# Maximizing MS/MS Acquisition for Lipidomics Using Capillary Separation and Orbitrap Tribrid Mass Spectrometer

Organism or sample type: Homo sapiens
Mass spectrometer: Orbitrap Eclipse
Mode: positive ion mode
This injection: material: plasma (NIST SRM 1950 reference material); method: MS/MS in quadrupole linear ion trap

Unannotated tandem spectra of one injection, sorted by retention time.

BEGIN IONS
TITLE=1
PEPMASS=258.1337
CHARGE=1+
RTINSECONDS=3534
56.948 43
57.950 60
107.949 31
124.977 25
135.139 28
174.094 28
216.205 29
229.953 100
234.960 23
240.259 29
END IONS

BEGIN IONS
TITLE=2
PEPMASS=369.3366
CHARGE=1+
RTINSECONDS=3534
73.074 7
91.022 7
149.050 100
166.954 81
225.102 7
281.035 20
282.877 4
283.289 3
299.046 94
327.114 25
END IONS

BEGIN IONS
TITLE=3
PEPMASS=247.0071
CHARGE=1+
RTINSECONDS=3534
56.981 100
99.047 91
116.005 59
135.095 58
164.142 79
165.940 50
170.046 67
224.106 68
225.190 91
229.860 65
END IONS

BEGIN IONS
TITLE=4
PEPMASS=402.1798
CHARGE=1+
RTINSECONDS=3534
99.061 100
171.165 36
220.944 43
222.059 60
224.994 91
225.982 91
239.091 54
239.952 51
296.077 81
300.078 50
END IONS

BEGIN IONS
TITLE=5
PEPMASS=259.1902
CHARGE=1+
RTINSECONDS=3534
54.968 67
56.994 56
101.064 60
129.041 99
159.011 100
167.060 55
175.029 67
212.901 64
214.836 82
217.131 66
END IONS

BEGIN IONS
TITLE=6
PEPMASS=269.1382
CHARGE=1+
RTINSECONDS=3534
54.905 39
56.940 69
69.014 18
70.994 16
99.052 100
100.064 47
158.148 58
199.839 19
242.043 14
253.142 14
END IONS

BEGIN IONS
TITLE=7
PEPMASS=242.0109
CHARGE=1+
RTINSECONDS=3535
56.962 49
111.052 26
112.040 27
126.084 92
154.025 27
157.870 100
163.940 29
175.860 45
214.012 40
215.981 90
END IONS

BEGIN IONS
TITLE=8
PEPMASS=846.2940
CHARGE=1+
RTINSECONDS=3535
221.082 57
224.937 100
239.163 93
286.225 24
298.938 39
313.115 27
491.521 25
584.952 30
610.730 24
759.893 33
END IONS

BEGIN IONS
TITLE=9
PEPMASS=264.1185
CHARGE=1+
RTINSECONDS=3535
101.043 12
147.049 9
161.848 14
165.891 12
203.956 29
217.749 11
219.919 13
222.159 100
229.043 11
246.138 14
END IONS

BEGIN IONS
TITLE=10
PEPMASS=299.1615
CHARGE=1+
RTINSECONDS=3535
56.952 80
69.009 20
71.066 24
83.014 46
111.111 28
229.033 17
281.025 100
282.832 30
283.221 35
285.006 23
END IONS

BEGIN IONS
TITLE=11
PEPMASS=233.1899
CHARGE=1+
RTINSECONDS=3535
56.989 63
58.931 37
105.030 38
107.042 44
131.102 47
145.012 100
149.060 51
158.993 75
205.069 37
215.184 89
END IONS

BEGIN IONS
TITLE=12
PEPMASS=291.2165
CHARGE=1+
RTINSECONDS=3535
57.027 12
58.891 12
94.963 7
101.065 100
109.145 5
123.096 10
148.902 6
181.137 5
222.008 7
236.991 8
END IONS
